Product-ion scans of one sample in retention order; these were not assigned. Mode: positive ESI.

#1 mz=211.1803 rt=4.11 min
mz,intensity
67.9794,50
98.0165,49
119.0865,50
122.1359,53
123.1167,56
138.1622,53
140.9958,78
156.1770,58
157.0963,64
159.0106,59
166.9921,52
171.1135,100
175.1085,62
185.1792,56

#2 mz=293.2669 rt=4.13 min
mz,intensity
113.0504,18
184.1625,34
193.1700,45
194.1354,54
205.9768,18
211.1820,18
212.1479,100
230.1662,74
231.1619,20
239.1643,38
248.1772,57
257.1832,39
258.1828,36
283.2361,24

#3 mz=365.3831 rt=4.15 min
mz,intensity
100.1005,14
111.1055,16
121.1326,13
136.1574,14
156.1790,85
158.1859,17
167.0410,14
183.0968,17
183.1944,100
184.1978,36
185.1587,24
194.1729,13
205.1830,20
325.9883,17

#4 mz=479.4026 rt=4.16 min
mz,intensity
195.1254,27
195.1615,31
203.2577,23
274.2471,27
274.9761,24
296.1839,22
300.3503,38
303.9174,26
314.7731,20
319.2171,34
361.2768,23
366.2880,24
477.3555,22
479.4061,100

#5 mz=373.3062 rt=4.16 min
mz,intensity
123.1123,51
186.1638,45
192.1451,42
204.9411,52
205.1813,100
206.1940,56
243.1958,51
269.9558,47
311.9438,47
319.2811,44
336.7492,45
348.2642,42
371.2897,51
371.3300,48

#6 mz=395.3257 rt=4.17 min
mz,intensity
133.1184,100
151.0679,29
154.0723,31
164.9663,36
171.1095,27
205.1849,30
210.9630,32
213.1659,33
221.1912,28
244.1621,32
288.2088,33
294.9417,31
337.2352,32
364.2566,31

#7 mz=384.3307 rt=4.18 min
mz,intensity
102.0935,6
141.1069,5
178.1648,14
183.1950,18
203.1637,8
205.1207,5
205.1809,100
206.1866,10
229.0724,4
319.3167,5
332.0024,5
340.0703,5
358.7731,6
381.7350,5

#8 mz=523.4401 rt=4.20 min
mz,intensity
99.0657,15
159.1336,20
183.1587,16
205.2034,15
222.0535,15
342.2615,15
407.8135,18
410.9145,16
412.9910,21
466.9409,17
520.3714,15
521.4150,18
521.4495,20
523.4451,100

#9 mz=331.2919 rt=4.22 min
mz,intensity
91.0772,15
189.0920,12
196.9368,12
207.1039,14
232.9691,14
233.0025,13
239.9875,12
249.1764,16
251.9722,14
260.1535,12
273.2328,14
279.9727,13
329.2731,16
331.2924,100

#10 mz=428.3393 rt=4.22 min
mz,intensity
109.0921,8
133.1197,17
153.0832,8
166.1290,8
177.1535,8
188.1516,11
313.2177,8
329.9787,7
350.2990,10
356.9391,8
368.9977,8
423.9316,8
425.3303,7
428.3375,100

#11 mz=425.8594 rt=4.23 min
mz,intensity
124.1126,62
133.1201,100
144.1114,99
146.1256,67
156.0278,62
177.1615,92
188.1434,55
206.1825,57
221.1894,57
232.9782,64
309.2760,60
320.2707,62
342.9468,69
367.2334,60

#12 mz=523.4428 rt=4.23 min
mz,intensity
258.1124,21
268.1992,29
301.1476,23
331.6767,33
342.9958,32
368.9366,46
370.1993,23
403.1041,21
440.9428,24
441.9507,23
446.9274,31
459.9350,28
520.8710,25
523.4426,100

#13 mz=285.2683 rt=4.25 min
mz,intensity
101.9700,26
171.1564,24
184.1608,48
185.1615,61
186.1744,33
198.1764,36
212.1965,45
222.9917,26
224.1982,23
226.2134,24
226.9763,25
240.2327,68
244.9936,24
285.2677,100

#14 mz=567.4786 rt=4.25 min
mz,intensity
193.1867,10
332.1118,12
366.9130,11
372.2971,13
408.8875,11
411.0033,11
431.1339,14
462.8723,12
502.8272,11
511.8251,12
542.2785,11
544.4034,12
565.4739,11
567.4754,100

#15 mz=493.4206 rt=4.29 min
mz,intensity
181.1252,36
240.1757,39
317.1330,48
323.3056,35
327.9714,43
364.1198,36
373.0204,36
379.4478,36
379.9287,49
387.4300,36
391.2594,40
451.8432,38
490.2355,37
493.4225,100

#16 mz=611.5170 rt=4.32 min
mz,intensity
123.1189,23
142.9763,23
189.0701,23
240.2127,23
361.1860,22
374.9480,22
441.4111,20
451.9405,25
466.0510,32
474.4505,20
534.9198,25
581.9944,25
609.5074,22
611.5162,100

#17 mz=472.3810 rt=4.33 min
mz,intensity
85.0853,38
102.0940,52
124.1120,48
133.1187,70
207.1698,35
278.7285,36
333.9862,35
347.0543,37
373.8927,47
386.9405,43
399.1853,35
409.3356,40
440.2910,43
472.3760,100

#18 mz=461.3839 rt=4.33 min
mz,intensity
144.1066,88
166.1341,73
183.1048,75
189.1714,69
278.2435,73
284.0876,73
301.2098,69
316.0457,70
336.1760,69
347.9968,70
349.2715,100
357.9174,72
384.7275,73
427.8545,78

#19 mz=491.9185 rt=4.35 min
mz,intensity
144.1142,78
146.1304,82
188.1456,81
289.1659,74
311.1884,100
344.0535,81
367.9814,79
372.9580,75
383.0428,62
458.3910,62
459.1115,78
476.9164,63
480.3086,74
483.3101,63

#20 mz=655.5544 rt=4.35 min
mz,intensity
135.0796,12
183.1533,11
200.8640,11
281.2764,9
422.3798,16
430.3036,11
477.0946,15
487.0807,12
494.4047,13
517.6868,18
539.9356,9
635.6473,10
653.5469,10
655.5446,100

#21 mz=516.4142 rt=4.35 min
mz,intensity
133.1200,21
166.1341,26
177.1542,23
188.1460,21
232.1829,24
311.8875,22
323.0873,22
400.0687,21
405.9626,23
462.9793,22
463.9992,21
470.2716,19
478.4041,22
516.4152,100

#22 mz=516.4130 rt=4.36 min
mz,intensity
110.9922,16
133.1173,27
144.1090,15
332.0756,15
369.2234,16
389.0027,19
428.9132,20
436.0745,15
436.1035,15
437.3764,15
444.5279,17
499.4363,15
513.4088,18
516.4162,100

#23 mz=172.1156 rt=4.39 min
mz,intensity
99.0043,51
103.0898,22
116.9609,100
119.9286,49
120.9728,38
131.1754,35
134.9755,39
138.9831,32
156.0676,34
157.0002,34
166.9973,15
167.0873,15

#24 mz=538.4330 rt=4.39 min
mz,intensity
133.1203,22
166.1303,24
210.1658,21
219.2505,20
264.1173,21
340.2025,22
383.0544,22
386.3260,30
388.6769,23
411.2535,24
482.8901,23
490.1033,20
536.4585,20
538.4309,100

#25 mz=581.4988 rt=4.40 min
mz,intensity
197.1911,30
303.2584,23
327.1249,23
385.8997,23
423.9480,24
431.4026,25
442.9597,21
453.0880,20
463.0779,19
467.4916,28
469.8659,24
487.2301,20
520.1580,22
581.4990,100

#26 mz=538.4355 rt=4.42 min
mz,intensity
102.0938,30
133.1203,29
166.0905,36
177.1584,32
190.0951,37
199.1694,35
210.1658,33
307.1949,34
336.2782,37
356.7322,31
371.2651,33
390.2285,31
443.0938,54
538.4295,100

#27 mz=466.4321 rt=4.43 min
mz,intensity
113.1034,33
123.1123,29
158.1204,61
200.1988,45
211.2012,44
227.2366,32
295.3080,55
319.3230,85
337.3336,80
338.3447,56
412.3824,100
413.3886,37
464.3719,48
464.8811,39

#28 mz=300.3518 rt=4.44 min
mz,intensity
140.1783,100
151.1120,25
155.0225,22
160.0816,24
171.1694,44
181.1252,24
183.0429,29
200.1425,22
209.1974,42
213.1339,24
242.9724,19
263.8003,55
277.2152,27
293.2964,20

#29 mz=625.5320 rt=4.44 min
mz,intensity
229.8835,27
289.2437,32
400.1244,28
431.5101,29
502.9388,28
514.7473,28
515.0906,30
519.3503,29
535.4033,35
540.8934,30
611.5216,27
623.5156,34
623.5808,31
625.5342,100

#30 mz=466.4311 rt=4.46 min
mz,intensity
199.1919,86
209.1823,55
213.2161,73
227.1972,93
229.2233,38
241.2524,54
311.3429,54
320.3263,40
337.2681,54
337.3350,100
338.3400,59
395.3964,37
412.3853,85
464.3782,68

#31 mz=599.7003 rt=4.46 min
mz,intensity
133.1272,16
141.1873,14
161.0527,13
191.0898,15
281.2197,13
339.3366,13
398.3625,13
460.5271,22
480.2213,14
487.5497,18
515.6689,15
517.9133,14
536.0114,13
599.6954,100

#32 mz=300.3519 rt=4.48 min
mz,intensity
123.1123,15
140.1781,100
141.1828,36
191.1476,18
203.9791,22
205.1806,14
209.2036,16
213.1630,16
235.0762,24
255.2456,15
256.0221,18
263.7966,38
264.3050,15
264.8004,15

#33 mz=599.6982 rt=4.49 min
mz,intensity
115.0678,21
140.1793,23
144.1114,23
243.1275,21
260.1342,30
323.9824,26
404.4000,21
415.3729,21
456.9389,21
504.3951,22
535.2881,23
596.4941,22
597.9777,29
599.6957,100

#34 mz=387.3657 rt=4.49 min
mz,intensity
118.0764,29
139.1607,35
178.1559,27
205.1811,100
207.1469,31
207.1841,31
256.9370,28
257.1348,27
271.9905,30
284.0272,27
287.2229,28
323.2663,34
334.9472,29
366.9588,28

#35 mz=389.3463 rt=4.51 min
mz,intensity
140.1745,7
146.0775,8
149.0623,9
203.1187,7
205.1846,12
227.2414,8
255.2265,8
279.1872,15
292.9640,7
300.8748,8
328.9996,8
332.9612,7
344.6593,8
389.3498,100

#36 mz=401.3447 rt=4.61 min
mz,intensity
126.1342,69
133.1203,76
146.1328,100
191.1146,73
195.1754,63
229.1598,72
252.9199,63
263.1962,75
293.2827,75
299.9675,79
313.9614,65
315.9856,73
323.9430,79
342.9320,65

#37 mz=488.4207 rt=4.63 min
mz,intensity
205.1839,22
258.9295,19
267.1906,19
277.2627,20
305.2458,18
344.0775,20
354.2985,22
380.3811,18
410.9548,28
428.9554,28
429.0232,19
446.9821,21
470.4188,23
488.4275,100

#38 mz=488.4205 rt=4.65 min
mz,intensity
181.0665,40
191.1204,38
236.1983,47
262.0070,47
291.2016,38
323.0424,39
332.9810,45
377.4055,46
393.0907,43
405.9049,39
428.9594,51
430.0009,46
470.4123,100
486.4329,54

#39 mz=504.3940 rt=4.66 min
mz,intensity
133.1294,94
140.1815,92
177.1612,86
202.1331,76
243.1842,100
340.9757,92
386.3557,86
388.8676,78
400.9993,76
409.7639,82
425.9120,92
431.1698,94
481.3813,82
486.3666,92

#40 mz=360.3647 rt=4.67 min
mz,intensity
121.1310,65
125.1303,43
144.1354,100
155.8886,50
176.1768,39
179.0470,40
234.2451,39
242.0920,41
247.1852,39
249.0822,39
284.1949,39
310.9216,40
327.2509,47
329.6968,48

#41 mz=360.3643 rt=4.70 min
mz,intensity
107.1116,64
139.1442,39
144.1353,50
157.0850,36
163.1877,91
215.0036,36
234.2590,38
235.9620,36
247.2040,49
259.9609,39
267.9580,39
283.2576,82
334.9509,38
360.3677,100

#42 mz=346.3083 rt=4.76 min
mz,intensity
157.0090,13
158.1572,33
159.1537,13
172.1763,13
174.1183,58
208.1479,14
230.1951,100
231.1962,28
243.0065,13
253.0086,13
253.7214,16
267.9254,16
278.1638,14
286.2717,14

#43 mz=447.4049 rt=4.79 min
mz,intensity
179.1562,16
185.1359,16
235.1891,16
247.1445,17
274.2273,15
288.9391,15
298.2910,15
305.2896,20
321.2117,16
328.9924,15
398.9547,17
400.9530,18
431.2786,16
447.4039,100

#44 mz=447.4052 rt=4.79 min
mz,intensity
97.0905,5
172.1656,8
175.1901,6
217.1483,6
227.1934,5
230.1522,7
239.9259,6
291.1833,6
367.9775,5
382.8091,5
401.3078,5
408.3563,7
412.4007,8
447.4058,100

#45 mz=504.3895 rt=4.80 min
mz,intensity
136.1110,63
137.1323,39
207.1554,42
239.1095,46
263.1446,44
281.1963,38
342.9210,58
350.2692,54
361.6817,38
364.8913,47
376.4218,40
399.2489,41
413.7235,46
504.3918,100

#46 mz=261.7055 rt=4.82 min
mz,intensity
136.9692,68
153.9364,64
181.0984,76
191.1559,64
193.0982,72
198.9756,72
201.1190,100
205.1820,69
218.9892,76
222.1988,72
226.9775,64
235.0098,80
235.0670,61
245.0009,74

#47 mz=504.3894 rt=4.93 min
mz,intensity
134.0913,32
135.0796,26
211.1799,26
277.2350,28
309.8976,33
321.0691,32
375.9315,40
390.1971,28
391.3727,27
430.4151,30
458.0799,29
487.3835,31
502.4970,32
504.3872,100

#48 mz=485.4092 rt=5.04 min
mz,intensity
129.0978,31
201.2084,38
368.9901,42
374.6975,40
383.1635,35
392.9542,30
396.1884,32
402.1695,31
412.3911,100
413.3885,55
423.6734,35
430.4026,56
448.4309,39
465.0117,32

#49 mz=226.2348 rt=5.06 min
mz,intensity
93.0923,25
104.9799,25
105.0941,26
107.1096,25
114.9854,26
115.9863,25
117.0039,27
120.9859,26
138.9964,25
149.0004,28
149.9398,23
157.0140,100
175.0265,67
179.1083,27

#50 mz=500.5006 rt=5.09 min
mz,intensity
205.1834,79
242.0146,83
273.1834,90
275.2303,79
278.2036,86
300.2571,88
302.1571,79
318.3073,88
328.1193,88
369.1736,92
380.9381,85
390.4291,96
474.5372,94
481.5089,100

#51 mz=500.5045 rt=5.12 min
mz,intensity
121.1348,100
135.0819,69
177.1557,93
242.1323,79
243.2113,90
272.0204,86
298.2944,67
321.1618,67
393.7358,83
406.1431,86
414.9511,66
434.9197,71
471.4032,66
486.3788,74

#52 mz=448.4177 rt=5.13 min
mz,intensity
161.1772,41
199.1919,37
209.1887,41
215.2226,56
219.1503,36
241.2565,36
275.1114,36
325.0330,36
337.3354,100
347.9633,37
372.2549,37
388.1669,45
401.3556,44
412.3822,80

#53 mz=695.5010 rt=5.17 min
mz,intensity
163.1892,10
194.1534,13
219.1710,11
249.1701,11
347.3918,10
369.2561,13
432.4078,11
454.3726,11
485.4128,13
504.4037,11
505.3850,23
592.8972,10
680.3631,10
695.5021,100

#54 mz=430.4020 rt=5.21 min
mz,intensity
112.0853,63
121.1283,68
149.1463,67
160.0615,64
164.9790,69
175.1966,78
187.1945,64
224.1852,100
267.1636,74
298.6967,77
309.3413,63
319.3252,91
327.9498,65
379.0485,76

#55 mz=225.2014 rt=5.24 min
mz,intensity
91.0772,46
95.0867,43
101.9752,44
109.1254,100
121.0560,76
122.9970,47
125.0346,45
133.1341,60
138.0873,59
138.9987,80
157.0103,49
176.9385,46
186.0144,60
201.9997,62

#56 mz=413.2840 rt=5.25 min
mz,intensity
119.1125,31
188.1379,24
219.1032,24
225.2027,27
262.3173,100
333.9571,24
336.1176,25
356.7473,24
366.1661,22
367.2410,28
370.9810,22
383.7053,23
384.1499,28
405.3292,27

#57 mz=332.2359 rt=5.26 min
mz,intensity
95.1100,77
99.0082,62
137.0648,63
149.1730,70
189.1905,89
215.9474,64
230.9955,56
233.0815,77
241.0680,58
252.9484,56
289.2234,77
297.2296,60
316.3802,75
323.0730,100

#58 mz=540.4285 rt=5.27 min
mz,intensity
96.1030,25
129.1023,25
136.1110,29
187.2027,29
235.1799,33
243.0996,26
262.3187,95
263.3201,100
280.3288,54
326.9017,31
377.2255,25
437.4597,24
481.1203,31
490.3942,25

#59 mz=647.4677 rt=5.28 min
mz,intensity
235.1891,31
250.2836,37
262.3188,52
265.1892,28
291.3566,35
341.0621,32
368.1368,100
370.3487,28
437.2932,40
472.7265,32
505.4040,30
510.4346,32
534.4043,39
558.5052,30

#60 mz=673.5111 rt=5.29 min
mz,intensity
129.0978,50
137.1277,50
145.1340,55
161.1728,55
175.2191,57
201.1265,51
215.2294,100
239.2357,57
257.2523,84
260.2723,89
461.4089,72
479.2752,66
671.0240,50
671.4882,50

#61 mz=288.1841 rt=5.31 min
mz,intensity
98.9884,27
124.1059,34
133.0639,23
140.1062,22
145.1566,33
183.1142,37
193.1839,28
201.1271,100
209.1743,21
218.2437,23
219.1435,38
232.1586,29
237.1580,35
283.0418,25

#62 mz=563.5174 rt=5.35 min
mz,intensity
144.1138,3
156.0751,3
161.1689,3
220.1297,3
265.0713,5
283.0882,29
285.0969,4
337.1840,3
383.0350,4
393.3370,3
397.4731,4
407.2108,4
447.9506,4
563.5162,100

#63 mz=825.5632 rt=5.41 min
mz,intensity
160.0741,30
241.1236,25
245.2800,31
262.3218,51
264.3277,23
329.2018,23
335.2570,24
367.1320,34
384.1402,100
405.2891,26
625.8743,25
629.4348,29
645.4513,27
665.5029,26

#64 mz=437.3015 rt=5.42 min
mz,intensity
137.0904,34
145.1335,29
154.1217,33
169.1287,42
187.1618,30
209.1657,31
217.1717,32
220.9840,31
247.1852,29
250.2490,31
279.7529,40
345.0622,30
380.2547,32
437.3030,100

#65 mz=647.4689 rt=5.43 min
mz,intensity
150.1129,28
208.1967,23
262.3217,33
295.2187,22
350.1316,39
350.1649,21
350.9550,28
368.1434,100
373.9928,27
435.0484,25
453.0837,21
490.4030,23
507.2108,23
544.2734,23

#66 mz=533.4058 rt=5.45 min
mz,intensity
123.1543,13
133.1181,12
148.1416,12
219.1916,11
250.2805,14
259.1355,14
263.3222,11
278.0509,13
320.1313,18
343.1717,14
351.2459,13
446.3806,12
470.3881,14
533.4067,100

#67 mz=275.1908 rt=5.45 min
mz,intensity
113.0166,28
123.0483,28
131.0319,24
133.1364,25
135.1536,33
159.0359,23
159.1537,24
166.1290,29
169.1675,24
175.1532,24
182.2117,26
198.9840,41
216.9987,24
235.0116,100

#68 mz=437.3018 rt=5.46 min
mz,intensity
167.1490,35
171.1225,32
209.0045,32
221.1053,26
223.2058,30
237.1774,26
250.2395,28
331.2455,32
340.9629,30
350.9960,26
376.4102,34
411.1122,28
413.3106,27
437.3052,100

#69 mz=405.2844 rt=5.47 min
mz,intensity
97.0513,21
127.0637,35
147.0655,22
198.1454,18
209.1398,21
262.3149,34
263.3245,48
287.2747,24
293.2359,19
331.2889,20
341.9449,21
346.2575,23
350.1292,100
368.1303,19

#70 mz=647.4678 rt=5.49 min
mz,intensity
149.1365,18
262.3177,38
263.3222,31
270.1422,32
299.3576,18
350.1335,52
356.2437,22
368.1430,100
371.1612,18
437.3040,31
455.2853,19
534.9106,20
550.1309,18
566.8339,17

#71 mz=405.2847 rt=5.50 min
mz,intensity
133.1341,100
134.9778,40
196.0970,38
200.1510,39
203.0478,38
205.1787,55
262.3162,82
263.3222,45
264.1917,39
278.9877,43
306.2167,40
346.2834,44
350.1289,65
403.4132,48

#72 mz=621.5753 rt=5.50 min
mz,intensity
177.1531,33
235.1830,28
262.3260,28
291.9889,31
323.1911,32
368.0234,29
373.0157,33
396.3152,28
440.5124,30
446.9779,30
475.4743,30
504.4487,36
595.4833,34
621.5745,100

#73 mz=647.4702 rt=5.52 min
mz,intensity
131.1230,23
168.1077,23
194.1895,22
234.2438,25
262.3199,34
264.3244,30
332.1227,37
350.1262,100
368.1447,94
369.1523,24
395.2223,22
437.2988,32
444.1880,31
494.8961,21

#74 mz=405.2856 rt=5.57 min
mz,intensity
200.0412,24
203.1130,21
252.1260,22
262.3186,100
286.2737,26
293.1975,22
299.7125,21
306.2258,24
306.2850,22
317.0763,33
332.1176,36
350.1250,64
356.2437,26
368.1466,86

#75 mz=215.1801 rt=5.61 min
mz,intensity
95.0712,41
105.0574,43
105.0814,100
118.9475,42
120.9791,40
122.0809,57
125.0947,47
126.0716,44
129.1204,40
130.1152,51
140.9982,42
143.1215,47
151.0486,41
177.0180,42

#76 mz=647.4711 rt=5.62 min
mz,intensity
121.1261,6
245.2831,6
262.3179,25
264.3239,6
272.1514,6
305.0983,8
310.3182,6
333.0121,6
350.1267,54
351.1255,9
368.1421,100
369.1488,12
437.3033,8
458.1225,7

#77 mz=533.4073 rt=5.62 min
mz,intensity
228.1094,4
275.1896,5
276.6984,4
286.1849,4
304.0388,4
321.0441,4
330.1198,5
358.2979,5
370.9848,4
406.1070,6
473.3542,4
474.0387,5
487.3795,5
533.4081,100

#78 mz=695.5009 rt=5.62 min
mz,intensity
137.0531,9
229.1598,8
243.2734,9
261.2803,9
332.1191,13
415.0809,9
427.3112,10
437.3057,9
444.2300,9
502.1758,8
506.3908,9
533.3989,10
675.0725,9
695.5016,100

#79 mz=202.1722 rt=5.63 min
mz,intensity
110.0318,40
111.0803,35
112.0695,84
121.0757,34
121.9995,46
122.0843,35
127.9942,49
128.1159,44
138.0564,100
144.0063,34
147.0575,34
147.1113,41
168.9941,41
177.1292,36

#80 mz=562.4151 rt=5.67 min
mz,intensity
104.1292,8
111.1055,6
133.1181,6
171.1720,7
249.1733,6
262.3233,6
265.0753,15
283.0889,100
284.0926,12
302.3162,11
320.3392,7
337.2206,6
389.2383,6
542.5381,6

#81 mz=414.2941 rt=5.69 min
mz,intensity
119.0843,45
119.1164,63
140.1798,54
188.1570,43
193.1314,58
237.9106,43
323.0705,92
327.1753,45
356.2377,100
356.7473,46
357.2587,46
370.2414,45
371.9785,67
372.2549,45

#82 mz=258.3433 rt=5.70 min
mz,intensity
127.0777,61
129.1001,65
141.1046,57
144.0899,62
147.1410,100
154.9734,55
160.1622,57
161.1714,75
174.9689,55
181.0528,56
196.9983,53
233.1666,53
250.2458,61
256.2005,64

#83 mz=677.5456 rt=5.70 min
mz,intensity
135.1096,26
145.0860,25
161.1732,27
163.1008,53
163.1887,54
165.2067,27
177.2118,44
189.1768,27
215.2301,33
243.2713,44
244.2760,35
261.2837,100
262.3202,33
353.3523,30

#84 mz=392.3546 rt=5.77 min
mz,intensity
91.0772,32
94.0895,43
96.1065,36
119.0539,32
119.1156,61
121.1173,31
122.0897,31
123.1432,32
125.0368,32
134.1397,37
149.0597,46
219.0737,37
262.3167,100
289.1388,32

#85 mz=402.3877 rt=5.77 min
mz,intensity
138.0686,23
174.1167,47
179.0683,21
201.1124,23
203.1130,22
230.1980,61
231.1989,30
286.2713,100
293.1223,21
310.2375,21
317.2194,21
342.3619,23
358.2527,21
363.9679,21

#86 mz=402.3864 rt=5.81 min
mz,intensity
73.0957,13
134.1443,10
158.1559,15
168.0793,12
174.1194,72
175.1204,17
184.0595,10
184.1649,10
205.0694,11
230.1966,96
231.2000,32
286.2725,100
287.2838,15
342.3513,21

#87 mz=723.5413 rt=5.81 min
mz,intensity
117.1137,25
202.1072,28
261.2816,24
286.0940,27
329.3282,24
347.3287,23
350.3027,24
381.3267,23
437.3075,26
512.2845,23
513.3212,25
605.8105,24
677.1635,29
723.5389,100

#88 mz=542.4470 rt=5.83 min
mz,intensity
96.9474,80
99.0043,91
266.3330,81
275.1973,86
275.6924,83
277.2417,88
278.2335,77
282.3471,75
287.1824,75
356.7661,100
363.1663,83
377.2989,75
404.6802,75
503.3987,88

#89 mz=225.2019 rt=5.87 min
mz,intensity
71.8772,52
105.0268,53
113.9921,55
120.9826,52
122.9578,45
123.1101,46
128.9893,45
139.0011,51
149.0616,44
150.0690,51
157.0098,83
169.0044,51
185.0174,100
193.0014,45

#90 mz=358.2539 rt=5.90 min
mz,intensity
147.0672,52
156.0735,39
159.0356,34
191.0900,24
219.1072,42
221.0935,24
228.1131,46
253.2429,23
261.0938,26
275.1916,32
277.2059,100
311.1470,48
349.7628,27
358.2565,44

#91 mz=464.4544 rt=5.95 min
mz,intensity
85.0486,49
104.1312,64
107.1105,58
133.1364,64
135.1536,51
151.0851,46
157.0873,65
177.2061,49
303.1856,54
314.1483,58
403.2880,51
422.8380,46
462.4618,91
464.4558,100

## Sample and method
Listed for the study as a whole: Acropora, Porites
Mass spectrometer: maXis
Preparation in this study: Tissue discs extracted in 70% methanol/30% water; Bruker maXis qTOF, water-acetonitrile gradient with 0.1% formic acid, 0.5 ml/min, positive mode data-dependent MS/MS.
Study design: Coral holobionts on remote reef islands were sampled along transects across the interface with competing algae or other corals. Samples A to E run from coral, through the interaction zone, into the competitor. The study tests how self versus non-self interactions change the coral metabolome.
Setting: Malden island
Transect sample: A
Extract: 70% methanol
Material: coral or algae tissue disc
Method: maXis qTOF positive mode
Data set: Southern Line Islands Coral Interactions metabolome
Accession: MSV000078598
